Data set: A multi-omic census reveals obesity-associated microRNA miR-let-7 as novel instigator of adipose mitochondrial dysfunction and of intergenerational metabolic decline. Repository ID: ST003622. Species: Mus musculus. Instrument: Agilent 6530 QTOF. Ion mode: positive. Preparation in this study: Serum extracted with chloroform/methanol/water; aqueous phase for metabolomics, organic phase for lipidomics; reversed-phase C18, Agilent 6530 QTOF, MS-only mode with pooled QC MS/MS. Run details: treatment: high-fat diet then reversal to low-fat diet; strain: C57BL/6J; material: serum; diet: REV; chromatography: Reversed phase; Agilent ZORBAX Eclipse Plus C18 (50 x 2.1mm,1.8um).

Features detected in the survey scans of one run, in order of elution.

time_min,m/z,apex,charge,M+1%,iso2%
4.32,803.021,1.1e3,-,-,-
4.32,668.691,9.8e2,-,-,-
4.32,802.239,8.2e2,-,-,-
4.32,109.076,6.8e2,-,-,-
4.32,802.624,2.3e3,-,-,-
4.32,669.021,2.3e3,-,-,-
4.32,1003.033,1.4e3,-,-,-
4.32,1002.782,1.0e3,2,107,-
4.32,254.163,9.7e2,-,-,-
4.32,263.078,9.3e2,-,-,-
4.32,195.993,9.1e2,-,-,-
4.32,149.987,8.1e2,-,-,-
4.32,159.968,7.3e2,-,-,-
4.32,710.782,7.2e2,-,-,-
4.33,802.425,2.4e3,-,-,-
4.33,238.164,1.7e3,-,-,-
4.33,329.152,9.0e2,-,-,-
4.33,663.260,7.6e2,-,-,-
4.33,182.985,4.1e3,-,-,-
4.33,145.047,7.7e2,-,-,-
4.34,261.098,3.8e3,-,-,-
4.34,276.064,3.2e3,-,-,-
4.34,765.379,2.1e3,1,50,-
4.34,103.040,7.5e2,-,-,-
4.34,113.964,6.9e2,-,-,-
4.35,245.185,3.0e3,-,-,-
4.35,259.114,1.5e3,-,-,-
4.35,194.141,1.3e3,-,-,-
4.35,210.170,1.7e3,-,-,-
4.35,97.969,1.4e3,-,-,-
4.35,125.061,1.4e3,-,-,-
4.35,192.103,1.1e3,-,-,-
4.35,358.650,9.5e2,-,-,-
4.35,344.229,8.9e2,-,-,-
4.35,172.959,8.6e2,-,-,-
4.35,59.053,8.1e2,-,-,-
4.36,401.277,3.0e3,-,-,-
4.36,132.101,1.4e3,-,-,-
4.36,366.137,9.2e2,-,-,-
4.36,207.065,1.8e3,-,-,-
4.36,225.079,1.7e3,-,-,-
4.36,276.178,1.1e3,-,-,-
4.36,245.133,1.1e3,-,-,-
4.37,391.158,2.9e3,-,-,-
4.37,430.723,1.6e3,-,-,-
4.37,188.068,1.4e3,-,-,-
4.37,308.965,1.2e3,-,-,-
4.37,267.148,1.1e3,-,-,-
4.37,423.754,1.0e3,-,-,-
4.37,257.981,8.7e2,-,-,-
4.37,227.138,8.2e2,-,-,-
4.37,147.076,7.6e2,-,-,-
4.37,76.040,7.3e2,-,-,-
4.37,289.127,4.1e3,-,-,-
4.37,226.144,2.9e3,-,-,-
4.37,385.759,2.2e3,-,-,-
4.37,386.201,2.0e3,-,-,-
4.37,134.061,1.9e3,-,-,-
4.37,428.193,1.5e3,-,-,-
4.37,116.976,1.3e3,-,-,-
4.37,349.987,9.6e2,-,-,-
4.37,345.994,8.6e2,-,-,-
4.37,140.963,8.5e2,-,-,-
4.37,775.040,8.2e2,-,-,-
4.37,184.989,8.1e2,-,-,-
4.37,156.046,6.9e2,-,-,-
4.38,284.170,3.7e3,-,-,-
4.38,491.211,8.2e2,-,-,-
4.38,105.034,2.3e3,-,-,-
4.38,257.099,1.8e3,-,-,-
4.38,476.273,9.9e2,-,-,-
4.38,339.168,9.6e2,-,-,-
4.38,156.041,9.3e2,-,-,-
4.38,309.125,6.7e2,-,-,-
4.39,77.039,1.2e3,-,-,-
4.39,238.110,9.4e2,-,-,-
4.39,737.336,2.5e3,-,-,-
4.39,306.138,1.3e3,-,-,-
4.39,340.256,8.7e2,-,-,-
4.39,100.155,8.0e2,-,-,-
4.39,419.313,8.0e2,-,-,-
4.39,362.241,7.7e2,-,-,-
4.39,98.983,7.5e2,-,-,-
4.39,241.109,7.4e2,-,-,-
4.40,732.376,3.5e3,1,38,-
4.40,239.146,7.3e2,-,-,-
4.40,553.916,6.9e2,-,-,-
4.41,535.604,3.6e3,3,90,-
4.41,813.897,2.1e3,2,78,-
4.41,175.034,1.6e3,-,-,-
4.41,127.111,1.3e3,-,-,-
4.41,715.353,1.2e3,-,-,-
4.41,223.092,9.1e2,-,-,-
4.41,116.070,8.2e2,-,-,-
4.41,380.662,8.0e2,-,-,-
4.41,829.865,7.0e2,-,-,-
4.41,473.197,3.9e3,-,-,-
4.41,467.192,3.5e3,-,-,-
4.41,343.136,1.2e3,-,-,-
4.41,183.102,9.7e2,-,-,-
4.41,512.577,9.2e2,3,110,-
4.41,226.014,8.6e2,-,-,-
4.41,242.059,7.6e2,-,-,-
4.41,821.882,7.4e2,2,84,-
4.41,280.156,6.7e2,-,-,-
4.42,175.131,1.2e3,-,-,-
4.42,263.174,9.3e2,-,-,-
4.42,191.129,9.2e2,-,-,-
4.42,167.032,3.4e3,-,-,-
4.42,195.124,8.9e2,-,-,-
4.42,955.414,6.8e2,-,-,-
4.43,297.187,1.7e3,-,-,-
4.43,626.300,8.0e2,-,-,-
4.43,91.505,7.3e2,-,-,-
4.43,421.205,2.6e3,-,-,-
4.43,459.279,2.2e3,-,-,-
4.43,723.695,1.4e3,-,-,-
4.43,723.367,1.4e3,3,97,-
4.43,399.167,8.8e2,-,-,-
4.43,660.341,8.3e2,-,-,-
4.44,497.232,1.6e3,-,-,-
4.44,670.388,1.3e3,-,-,-
4.44,724.384,7.1e2,-,-,-
4.44,231.099,2.5e3,-,-,-
4.44,776.399,1.4e3,1,32,-
4.44,223.988,9.9e2,-,-,-
4.44,207.982,7.1e2,-,-,-
4.45,497.136,2.6e3,1,30,-
4.45,231.102,2.3e3,-,-,-
4.45,430.228,2.3e3,-,-,-
4.45,277.096,1.3e3,-,-,-
4.45,460.247,8.5e2,-,-,-
4.45,149.117,7.7e2,-,-,-
4.45,268.116,7.2e2,-,-,-
4.45,184.984,7.0e2,-,-,-
4.46,259.116,2.5e3,-,-,-
4.46,59.051,2.3e3,-,-,-
4.46,435.188,1.1e3,-,-,-
4.46,276.144,1.1e3,-,-,-
4.46,154.968,9.3e2,-,-,-
4.46,254.159,8.0e2,-,-,-
4.46,140.068,2.7e3,-,-,-
4.46,298.129,2.6e3,-,-,-
4.46,516.298,6.8e2,-,-,-
4.47,115.076,1.3e3,-,-,-
4.47,60.046,1.0e3,-,-,-
4.47,188.076,9.9e2,-,-,-
4.47,159.005,9.5e2,-,-,-
4.47,204.122,7.3e2,-,-,-
4.47,757.098,1.5e3,-,-,-
4.47,136.050,1.4e3,-,-,-
4.47,171.099,1.3e3,-,-,-
4.47,195.995,1.0e3,-,-,-
4.47,151.036,8.3e2,-,-,-
4.47,139.967,7.5e2,-,-,-
4.48,757.383,2.6e3,-,-,-
4.48,757.240,2.4e3,-,-,-
4.48,328.197,1.9e3,-,-,-
4.48,245.137,1.7e3,-,-,-
4.48,167.013,1.5e3,-,-,-
4.48,517.220,1.5e3,-,-,-
4.48,473.259,1.4e3,-,-,-
4.48,511.214,1.4e3,-,-,-
4.48,424.186,1.3e3,-,-,-
4.48,172.958,1.1e3,-,-,-
4.48,309.130,9.4e2,-,-,-
4.48,131.929,8.1e2,-,-,-
4.48,662.716,7.1e2,-,-,-
4.48,883.444,3.9e3,-,-,-
4.48,883.290,3.9e3,3,82,-
4.48,413.195,3.6e3,2,30,-
4.48,883.120,2.7e3,2,117,-
4.48,223.153,2.7e3,-,-,-
4.48,757.672,1.8e3,-,-,-
4.48,333.153,1.6e3,-,-,-
4.48,402.211,1.6e3,-,-,-
4.48,884.117,9.2e2,-,-,-
4.49,757.526,2.4e3,-,-,-
4.49,180.064,1.9e3,-,-,-
4.49,101.078,1.5e3,-,-,-
4.49,105.037,7.0e2,-,-,-
4.49,883.283,3.7e3,2,69,-
4.49,882.950,1.1e3,-,-,-
4.49,922.338,1.1e3,-,-,-
4.49,1044.430,9.8e2,-,-,-
4.49,541.262,9.5e2,-,-,-
4.49,359.136,9.2e2,-,-,-
4.49,503.307,8.5e2,-,-,-
4.49,522.720,8.1e2,-,-,-
4.49,109.075,6.8e2,-,-,-
4.50,460.273,4.1e3,1,25,-
4.50,125.986,3.1e3,-,-,-
4.50,216.131,3.1e3,-,-,-
4.50,268.175,1.5e3,-,-,-
4.51,254.137,2.4e3,-,-,-
4.51,235.055,1.2e3,-,-,-
4.51,465.229,1.2e3,-,-,-
4.51,194.145,1.7e3,-,-,-
4.51,235.140,1.1e3,-,-,-
4.51,584.771,8.8e2,-,-,-
4.51,147.076,8.2e2,-,-,-
4.51,514.233,7.9e2,-,-,-
4.52,298.162,4.0e3,-,-,-
4.52,282.184,1.0e3,-,-,-
4.52,432.732,3.0e3,-,-,-
4.52,435.210,2.4e3,2,43,-
4.52,474.251,2.1e3,-,-,-
4.52,90.508,1.4e3,-,-,-
4.52,504.265,8.1e2,-,-,-
4.52,217.116,7.8e2,-,-,-
4.52,509.222,7.3e2,-,-,-
4.53,346.187,1.4e3,-,-,-
4.53,433.229,1.1e3,-,-,-
4.53,412.214,9.8e2,-,-,-
4.53,775.383,1.8e3,1,33,-
4.53,169.121,9.7e2,-,-,-
4.53,263.077,9.2e2,-,-,-
4.53,223.989,8.8e2,-,-,-
4.53,1044.465,7.7e2,-,-,-
4.53,180.992,6.8e2,-,-,-
4.54,444.245,4.1e3,-,-,-
4.54,449.198,2.5e3,-,-,-
4.54,584.275,2.2e3,1,58,-
4.54,232.094,1.4e3,-,-,-
4.54,296.169,1.1e3,-,-,-
4.54,412.206,9.5e2,-,-,-
4.54,788.394,6.9e2,-,-,-
4.54,569.315,3.7e3,1,24,-
4.54,990.729,8.7e2,-,-,-
4.54,931.641,7.1e2,-,-,-
4.55,977.992,3.6e3,-,-,-
4.55,976.995,3.5e3,-,-,-
4.55,216.137,3.3e3,-,-,-
4.55,982.990,3.2e3,-,-,-
4.55,982.731,3.0e3,2,88,-
4.55,983.489,1.8e3,-,-,-
4.55,990.982,9.2e2,-,-,-
4.55,256.190,8.0e2,-,-,-
4.55,988.741,7.9e2,-,-,-
4.55,547.329,7.1e2,-,-,-
4.55,176.038,3.8e3,-,-,-
4.55,224.041,2.8e3,-,-,-
4.55,982.743,2.3e3,2,115,-
4.55,782.398,9.6e2,-,-,-
4.55,988.484,9.1e2,-,-,-
4.55,782.186,7.9e2,-,-,-
4.56,780.888,2.4e3,2,110,-
4.56,504.300,1.9e3,-,-,-
4.56,781.878,1.8e3,-,-,-
4.56,454.745,1.5e3,2,56,-
4.56,304.080,1.4e3,-,-,-
4.56,791.886,7.8e2,-,-,-
4.56,937.442,7.0e2,-,-,-
4.56,937.644,6.9e2,-,-,-
4.57,754.191,4.1e3,-,-,-
4.57,906.022,3.2e3,-,-,-
4.57,110.013,8.4e2,-,-,-
4.57,904.829,3.2e3,-,-,-
4.57,646.875,1.9e3,-,-,-
4.57,647.018,1.8e3,-,-,-
4.57,372.223,1.4e3,-,-,-
4.57,325.173,7.5e2,-,-,-
4.58,398.204,8.3e2,-,-,-
4.58,199.095,7.8e2,-,-,-
4.58,298.157,7.1e2,-,-,-
4.58,344.247,7.0e2,-,-,-
4.58,830.429,2.3e3,2,77,-
4.58,518.279,8.0e2,-,-,-
4.58,523.232,6.9e2,-,-,-
4.59,578.338,4.1e3,1,31,-
4.59,346.186,4.0e3,1,25,-
4.59,583.292,2.1e3,-,-,-
4.59,613.337,1.9e3,-,-,-
4.59,957.638,1.5e3,-,-,-
4.59,958.035,1.4e3,-,-,-
4.59,289.163,1.4e3,-,-,-
4.59,103.956,9.1e2,-,-,-
4.59,841.414,6.7e2,-,-,-
4.59,547.108,4.1e3,-,-,-
4.59,301.020,3.4e3,-,-,-
4.59,579.048,2.3e3,-,-,-
4.59,307.032,2.2e3,-,-,-
4.59,305.036,1.6e3,-,-,-
4.59,563.077,1.6e3,-,-,-
4.59,358.008,1.6e3,-,-,-
4.59,957.848,1.4e3,-,-,-
4.59,476.758,1.2e3,-,-,-
4.59,342.040,8.3e2,-,-,-
4.59,493.233,8.3e2,-,-,-
4.59,147.074,8.2e2,-,-,-
4.59,166.092,8.0e2,-,-,-
4.60,316.987,4.1e3,1,12,-
4.60,116.071,3.4e3,-,-,-
4.60,165.091,3.0e3,-,-,-
4.60,204.123,2.7e3,-,-,-
4.60,77.039,1.7e3,-,-,-
4.60,179.511,1.7e3,-,-,-
4.60,383.111,1.7e3,-,-,-
4.60,333.032,1.2e3,-,-,-
4.60,171.526,1.1e3,-,-,-
4.60,267.177,9.5e2,-,-,-
4.60,239.088,8.6e2,-,-,-
4.60,958.234,8.1e2,-,-,-
4.60,488.270,2.7e3,1,16,-
4.60,569.096,1.2e3,-,-,-
4.60,132.098,1.2e3,-,-,-
4.60,183.100,1.1e3,-,-,-
4.60,185.118,7.2e2,-,-,-
4.61,225.112,2.7e3,-,-,-
4.62,326.160,2.9e3,-,-,-
4.62,260.181,1.1e3,-,-,-
4.62,174.112,9.7e2,-,-,-
4.62,664.335,9.0e2,-,-,-
4.62,714.341,8.3e2,-,-,-
4.62,100.157,7.1e2,-,-,-
4.62,217.105,6.8e2,-,-,-
4.62,312.203,2.0e3,-,-,-
4.62,172.096,1.6e3,-,-,-
4.62,734.394,1.5e3,-,-,-
4.62,692.368,1.0e3,1,56,-
4.62,548.321,9.6e2,-,-,-
4.62,145.040,7.7e2,-,-,-
4.62,211.169,7.4e2,-,-,-
4.63,269.171,1.2e3,-,-,-
4.63,199.098,9.0e2,-,-,-
4.63,123.116,1.4e3,-,-,-
4.63,178.121,1.0e3,-,-,-
4.63,169.122,8.4e2,-,-,-
4.63,416.248,6.8e2,-,-,-
4.64,652.412,4.1e3,1,34,-
4.64,622.364,2.6e3,1,27,-
4.64,316.212,1.4e3,-,-,-
4.64,627.318,1.1e3,-,-,-
4.64,453.345,8.9e2,-,-,-
4.64,843.411,7.7e2,-,-,-
4.64,318.185,7.5e2,-,-,-
4.64,562.307,7.0e2,-,-,-
4.64,130.158,1.1e3,-,-,-
4.65,90.009,6.8e2,-,-,-
4.65,627.975,1.9e3,3,125,-
4.65,952.454,1.2e3,2,90,-
4.65,195.996,9.0e2,-,-,-
4.65,361.173,7.9e2,-,-,-
4.65,963.447,7.1e2,-,-,-
4.66,81.071,1.9e3,-,-,-
4.66,532.295,1.3e3,-,-,-
4.66,449.181,1.2e3,-,-,-
4.66,632.339,1.2e3,-,-,-
4.66,190.034,7.8e2,-,-,-
4.66,304.212,3.0e3,-,-,-
4.66,179.992,8.2e2,-,-,-
4.67,229.042,3.7e3,-,-,-
4.67,76.040,2.3e3,-,-,-
4.67,102.127,1.2e3,-,-,-
4.67,146.980,1.2e3,-,-,-
4.67,252.156,8.5e2,-,-,-
4.68,251.104,2.8e3,-,-,-
4.68,523.275,1.8e3,2,36,-
4.68,136.050,1.2e3,-,-,-
4.68,924.017,1.2e3,-,-,-
4.68,666.387,1.1e3,-,-,-
4.68,359.712,8.6e2,-,-,-
4.68,145.047,7.1e2,-,-,-
4.68,1045.540,3.2e3,1,55,20
4.68,169.087,2.4e3,-,-,-
4.68,696.434,2.3e3,1,39,-
4.68,167.014,9.2e2,-,-,-
4.68,384.220,8.0e2,-,-,-
4.68,701.390,7.3e2,-,-,-
4.68,151.035,7.1e2,-,-,-
4.69,114.067,3.4e3,1,9,-
4.69,209.080,1.4e3,-,-,-
4.69,136.053,1.2e3,-,-,-
4.69,172.957,8.4e2,-,-,-
4.69,144.982,2.2e3,-,-,-
4.69,128.108,1.5e3,-,-,-
4.70,132.101,1.5e3,-,-,-
4.70,827.397,1.1e3,-,-,-
4.70,179.990,8.3e2,-,-,-
4.70,86.096,7.0e2,-,-,-
4.71,947.564,3.8e3,1,45,-
4.71,207.058,1.6e3,1,24,-
4.71,849.377,1.0e3,-,-,-
4.71,811.838,1.0e3,2,67,-
4.71,800.852,3.6e3,2,80,-
4.71,328.117,2.3e3,-,-,-
4.71,324.994,1.7e3,-,-,-
4.71,271.143,1.4e3,-,-,-
4.71,740.464,1.3e3,-,-,-
4.71,190.031,1.2e3,-,-,-
4.71,330.206,1.2e3,-,-,-
4.71,130.046,7.9e2,-,-,-
4.71,419.317,7.0e2,-,-,-
4.73,371.132,2.9e3,-,-,-
4.73,109.101,1.5e3,-,-,-
4.73,274.181,2.6e3,-,-,-
4.73,861.384,9.1e2,-,-,-
4.74,157.086,1.8e3,-,-,-
4.74,790.897,6.8e2,-,-,-
4.74,127.111,2.2e3,-,-,-
